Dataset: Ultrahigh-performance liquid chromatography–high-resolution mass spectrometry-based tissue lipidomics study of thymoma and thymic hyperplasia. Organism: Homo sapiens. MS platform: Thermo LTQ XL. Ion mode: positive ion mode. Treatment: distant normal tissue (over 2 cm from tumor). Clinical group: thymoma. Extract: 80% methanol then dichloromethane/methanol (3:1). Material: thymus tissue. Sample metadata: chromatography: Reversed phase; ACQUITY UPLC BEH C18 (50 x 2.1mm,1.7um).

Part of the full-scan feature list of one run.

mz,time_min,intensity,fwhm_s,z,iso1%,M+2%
665.490,13.97,7.8e3,12,1,48,-
818.587,13.97,7.4e3,48,-,-,-
876.681,13.97,6.4e3,8,1,64,-
480.307,13.97,3.9e3,12,-,-,-
117.102,13.97,3.2e3,35,-,-,-
129.102,13.97,3.1e3,11,-,-,-
633.483,13.98,1.0e4,10,1,34,-
818.683,13.98,9.7e3,20,1,59,-
123.091,13.98,5.3e3,83,-,-,-
402.392,13.98,5.0e3,55,-,-,-
431.382,13.98,4.2e3,56,-,-,-
312.362,13.98,3.3e3,21,-,-,-
429.390,13.98,3.2e3,16,-,-,-
488.392,14.00,8.5e3,38,-,-,-
198.653,14.00,5.3e3,25,-,-,-
1014.724,14.00,3.8e3,14,2,108,-
794.599,14.00,3.5e3,35,-,-,-
993.812,14.02,3.6e3,23,-,-,-
643.525,14.04,3.1e4,10,1,40,-
659.498,14.04,8.6e3,10,1,58,-
196.754,14.04,7.3e3,3,-,-,-
964.778,14.04,6.8e3,27,-,-,-
531.348,14.04,6.8e3,52,-,-,-
691.506,14.04,5.2e3,11,-,-,-
634.611,14.05,2.7e4,10,1,41,-
385.349,14.05,1.2e4,36,-,-,-
552.569,14.05,7.5e3,8,1,34,-
638.588,14.05,4.4e3,7,-,-,-
638.549,14.05,3.9e3,6,1,57,-
826.663,14.07,3.6e3,21,-,-,-
603.527,14.07,3.2e3,13,-,-,-
730.572,14.09,2.1e4,11,1,37,-
1134.782,14.09,7.0e3,11,1,61,37
517.427,14.09,6.5e3,43,-,-,-
992.713,14.09,5.2e3,7,1,86,-
976.813,14.11,7.8e3,15,-,-,-
464.371,14.11,4.9e3,86,-,-,-
198.654,14.11,4.5e3,6,-,-,-
236.167,14.11,3.5e3,14,-,-,-
760.582,14.11,3.4e3,18,-,-,-
